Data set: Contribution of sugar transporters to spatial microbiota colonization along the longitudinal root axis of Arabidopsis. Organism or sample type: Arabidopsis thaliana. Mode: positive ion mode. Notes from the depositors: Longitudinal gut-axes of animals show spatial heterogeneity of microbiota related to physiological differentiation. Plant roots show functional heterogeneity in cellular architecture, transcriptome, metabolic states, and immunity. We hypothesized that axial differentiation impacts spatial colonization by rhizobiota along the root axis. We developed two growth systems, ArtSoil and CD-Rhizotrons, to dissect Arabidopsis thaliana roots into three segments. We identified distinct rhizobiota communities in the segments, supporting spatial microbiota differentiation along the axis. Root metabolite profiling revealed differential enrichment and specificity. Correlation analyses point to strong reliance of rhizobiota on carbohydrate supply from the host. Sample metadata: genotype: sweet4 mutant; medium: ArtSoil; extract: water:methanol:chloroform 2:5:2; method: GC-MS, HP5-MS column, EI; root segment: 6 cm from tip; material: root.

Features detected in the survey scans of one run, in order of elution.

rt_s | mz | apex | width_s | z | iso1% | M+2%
1070 | 459.1 | 3.1e3 | 2 | 1 | 38 | -
1070 | 357.1 | 3.8e3 | 2 | 1 | 33 | -
1070 | 157.0 | 2.2e3 | 3 | - | - | -
1070 | 160.0 | 2.0e3 | 2 | - | - | -
1070 | 247.1 | 3.5e3 | 2 | 1 | 23 | -
1070 | 314.1 | 2.3e3 | 2 | - | - | -
1070 | 387.1 | 6.4e3 | 2 | 1 | 39 | 28
1074 | 243.0 | 1.9e3 | 2 | - | - | -
1075 | 193.0 | 2.9e3 | 3 | - | - | -
1075 | 105.0 | 2.9e3 | 2 | - | - | -
1075 | 286.1 | 2.0e3 | 2 | - | - | -
1075 | 229.0 | 1.9e3 | 2 | - | - | -
1075 | 131.0 | 1.3e4 | 2 | - | - | -
1075 | 160.1 | 1.3e4 | 2 | - | - | -
1075 | 129.0 | 1.2e4 | 2 | - | - | -
1075 | 191.0 | 8.0e3 | 2 | - | - | -
1075 | 103.0 | 7.5e3 | 2 | - | - | -
1075 | 101.0 | 4.5e3 | 2 | - | - | -
1075 | 116.0 | 4.3e3 | 2 | - | - | -
1075 | 130.0 | 4.2e3 | 2 | - | - | -
1075 | 186.0 | 4.0e3 | 2 | 1 | 22 | 21
1075 | 205.0 | 3.5e3 | 2 | - | - | -
1075 | 89.0 | 3.2e3 | 2 | - | - | -
1075 | 189.0 | 3.2e3 | 2 | - | - | -
1075 | 171.0 | 2.3e3 | 2 | - | - | -
1075 | 225.0 | 2.3e3 | 2 | - | - | -
1075 | 143.0 | 2.3e3 | 2 | - | - | -
1075 | 274.1 | 2.2e3 | 2 | - | - | -
1075 | 115.0 | 2.1e3 | 3 | - | - | -
1075 | 341.0 | 2.0e3 | 2 | - | - | -
1075 | 135.0 | 2.0e3 | 2 | - | - | -
1075 | 72.0 | 1.9e3 | 3 | - | - | -
1075 | 244.0 | 1.9e3 | 2 | - | - | -
1075 | 315.1 | 1.6e4 | 2 | 1 | 30 | 20
1075 | 357.1 | 1.4e4 | 2 | 1 | 30 | 19
1075 | 133.0 | 9.4e3 | 2 | - | - | -
1075 | 157.0 | 9.3e3 | 2 | - | - | -
1075 | 314.1 | 8.0e3 | 2 | - | - | -
1075 | 204.1 | 7.3e3 | 2 | - | - | -
1075 | 161.0 | 6.5e3 | 2 | - | - | -
1075 | 471.2 | 5.9e3 | 2 | 1 | 40 | 26
1075 | 218.1 | 5.7e3 | 2 | - | - | -
1075 | 331.1 | 5.0e3 | 2 | - | - | -
1075 | 117.0 | 4.9e3 | 2 | - | - | -
1075 | 230.1 | 4.0e3 | 2 | - | - | -
1075 | 211.0 | 3.8e3 | 2 | - | - | -
1075 | 231.0 | 3.8e3 | 2 | - | - | -
1075 | 283.0 | 3.2e3 | 2 | - | - | -
1075 | 407.2 | 2.8e3 | 2 | 1 | 44 | 15
1075 | 219.1 | 2.7e3 | 2 | 1 | 24 | -
1075 | 158.0 | 2.6e3 | 2 | - | - | -
1075 | 305.1 | 2.5e3 | 2 | - | - | -
1075 | 132.0 | 2.4e3 | 3 | - | - | -
1075 | 228.0 | 2.3e3 | 2 | - | - | -
1075 | 376.2 | 2.3e3 | 2 | - | - | -
1075 | 216.0 | 2.3e3 | 2 | - | - | -
1075 | 332.1 | 1.9e3 | 2 | - | - | -
1075 | 203.1 | 4.1e3 | 2 | - | - | -
1075 | 192.0 | 2.2e3 | 2 | - | - | -
1075 | 163.0 | 1.8e3 | 2 | - | - | -
1080 | 116.0 | 2.4e3 | 3 | - | - | -
1081 | 285.2 | 2.9e3 | 2 | 1 | 25 | 9
1081 | 205.0 | 2.6e3 | 4 | - | - | -
1081 | 245.0 | 2.5e3 | 2 | - | - | -
1082 | 417.2 | 3.1e3 | 2 | 1 | 34 | 17
1083 | 315.1 | 4.1e3 | 3 | 1 | 35 | 24
1083 | 314.1 | 2.0e3 | 2 | - | - | -
1083 | 299.1 | 1.2e4 | 2 | 1 | 25 | 15
1083 | 387.1 | 8.7e3 | 2 | 1 | 41 | 23
1083 | 247.1 | 3.6e3 | 2 | 1 | 29 | 25
1083 | 357.1 | 3.3e3 | 2 | 1 | 24 | 21
1083 | 157.0 | 1.9e3 | 2 | - | - | -
1087 | 129.0 | 6.0e3 | 2 | - | - | -
1087 | 71.0 | 2.2e3 | 5 | - | - | -
1087 | 70.0 | 1.9e3 | 3 | - | - | -
1087 | 112.0 | 1.9e3 | 2 | - | - | -
1090 | 219.1 | 3.3e3 | 2 | - | - | -
1091 | 217.1 | 1.4e4 | 2 | - | - | -
1091 | 204.1 | 9.5e3 | 2 | - | - | -
1091 | 375.1 | 3.0e3 | 1 | 1 | 35 | 21
1091 | 292.1 | 4.0e3 | 2 | 1 | 30 | 16
1091 | 305.1 | 3.5e3 | 2 | - | - | -
1092 | 239.1 | 7.1e3 | 2 | 1 | 25 | -
1094 | 429.1 | 7.9e3 | 2 | 1 | 41 | 28
1094 | 222.0 | 2.8e3 | 2 | - | - | -
1094 | 267.0 | 1.8e3 | 2 | - | - | -
1094 | 281.0 | 1.1e4 | 2 | 1 | 29 | 21
1094 | 221.1 | 9.9e3 | 2 | - | - | -
1094 | 355.1 | 8.3e3 | 2 | 1 | 30 | -
1094 | 503.1 | 3.5e3 | 2 | - | - | -
1094 | 341.0 | 3.2e3 | 2 | - | - | -
1094 | 357.0 | 2.6e3 | 2 | 1 | 28 | -
1094 | 295.1 | 2.5e3 | 2 | - | - | -
1094 | 504.1 | 2.3e3 | 2 | - | - | -
1095 | 433.1 | 3.0e3 | 2 | 1 | 46 | 26
1095 | 169.0 | 1.9e3 | 2 | - | - | -
1095 | 103.0 | 8.3e3 | 3 | 1 | 14 | -
1095 | 319.1 | 5.5e3 | 2 | - | - | -
1095 | 97.0 | 2.0e3 | 5 | - | - | -
1095 | 114.0 | 1.9e3 | 2 | - | - | -
